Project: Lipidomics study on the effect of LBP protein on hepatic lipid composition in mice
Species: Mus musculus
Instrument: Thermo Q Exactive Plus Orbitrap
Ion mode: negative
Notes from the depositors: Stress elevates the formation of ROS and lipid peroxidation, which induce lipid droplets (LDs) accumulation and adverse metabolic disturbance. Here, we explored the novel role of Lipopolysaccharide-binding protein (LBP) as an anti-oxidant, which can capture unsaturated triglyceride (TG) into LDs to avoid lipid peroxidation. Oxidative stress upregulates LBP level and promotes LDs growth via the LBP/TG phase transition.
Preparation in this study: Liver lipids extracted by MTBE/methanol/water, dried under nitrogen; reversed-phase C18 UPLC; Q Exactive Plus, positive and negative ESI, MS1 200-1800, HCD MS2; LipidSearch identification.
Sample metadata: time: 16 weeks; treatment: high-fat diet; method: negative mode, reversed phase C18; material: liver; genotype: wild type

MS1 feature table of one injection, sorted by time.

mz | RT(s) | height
214.0130 | 953 | 4.1e4
734.8244 | 953 | 4.0e4
1094.2971 | 954 | 5.3e4
827.3851 | 954 | 4.6e4
624.8641 | 954 | 4.2e4
411.8783 | 955 | 5.2e4
708.8233 | 955 | 3.8e4
527.8675 | 956 | 4.9e4
272.8335 | 956 | 4.6e4
570.8341 | 956 | 4.5e4
249.8060 | 956 | 4.3e4
605.8855 | 956 | 3.8e4
488.8891 | 958 | 4.3e4
494.6143 | 959 | 5.0e4
1473.9688 | 962 | 3.0e5
1425.9707 | 962 | 2.0e5
1541.9532 | 962 | 8.5e4
1399.9554 | 962 | 5.8e4
223.1323 | 962 | 4.2e4
1499.9829 | 963 | 8.1e4
1610.9451 | 963 | 5.8e4
1478.0010 | 965 | 2.4e5
579.2381 | 965 | 5.8e4
243.0856 | 965 | 4.6e4
217.9964 | 965 | 4.0e4
447.6384 | 965 | 3.9e4
245.1012 | 965 | 3.8e4
588.6876 | 966 | 2.6e5
586.6853 | 966 | 1.3e5
229.9354 | 966 | 4.1e4
444.8880 | 967 | 8.6e4
572.8493 | 969 | 6.6e4
714.8395 | 969 | 6.1e4
394.8503 | 970 | 4.2e4
374.8307 | 970 | 3.9e4
498.9120 | 971 | 3.8e4
510.8781 | 973 | 2.2e5
232.9129 | 973 | 4.1e4
1092.2986 | 973 | 4.1e4
442.8911 | 974 | 2.6e5
443.8624 | 974 | 8.6e4
214.9499 | 974 | 5.6e4
443.8278 | 975 | 3.9e4
887.5255 | 977 | 1.1e5
648.8506 | 977 | 4.2e4
734.8249 | 977 | 3.9e4
1427.9872 | 978 | 1.4e5
1401.9694 | 978 | 1.1e5
265.9488 | 978 | 4.5e4
215.0674 | 978 | 4.4e4
456.8104 | 978 | 4.1e4
376.9008 | 980 | 9.7e4
502.8465 | 980 | 6.4e4
366.8723 | 980 | 5.5e4
388.8234 | 980 | 5.1e4
795.5901 | 980 | 4.6e4
805.6192 | 981 | 1.9e5
1455.0039 | 981 | 8.7e4
636.8237 | 985 | 5.7e4
508.8726 | 985 | 3.9e4
605.8845 | 986 | 4.1e4
269.1376 | 988 | 3.9e4
523.0856 | 989 | 4.2e4
208.9427 | 989 | 4.2e4
276.7904 | 990 | 4.4e4
404.9265 | 990 | 3.8e4
587.6867 | 992 | 1.1e5
1403.9858 | 992 | 8.3e4
209.1164 | 992 | 3.9e4
214.9498 | 993 | 5.6e4
256.2344 | 993 | 4.7e4
392.8533 | 995 | 4.5e4
427.8593 | 995 | 4.2e4
433.8335 | 995 | 4.1e4
238.9299 | 996 | 2.0e5
401.1201 | 996 | 1.0e5
432.8624 | 996 | 8.8e4
500.8491 | 996 | 8.6e4
704.8108 | 996 | 4.4e4
323.9069 | 996 | 4.4e4
575.8602 | 996 | 4.3e4
230.8979 | 996 | 4.2e4
476.7947 | 996 | 3.9e4
391.8938 | 997 | 4.1e4
459.8811 | 997 | 3.9e4
526.8511 | 999 | 4.5e4
413.8864 | 999 | 4.3e4
527.8677 | 999 | 4.3e4
279.8547 | 1000 | 6.9e4
429.8569 | 1000 | 5.6e4
215.0635 | 1000 | 5.4e4
458.8639 | 1000 | 4.5e4
406.8776 | 1000 | 4.2e4
500.8236 | 1003 | 1.5e5
286.8596 | 1003 | 4.1e4
379.2660 | 1004 | 2.5e5
207.1008 | 1004 | 4.4e4
207.8680 | 1005 | 8.4e4
297.2050 | 1005 | 5.3e4
203.0906 | 1005 | 3.9e4
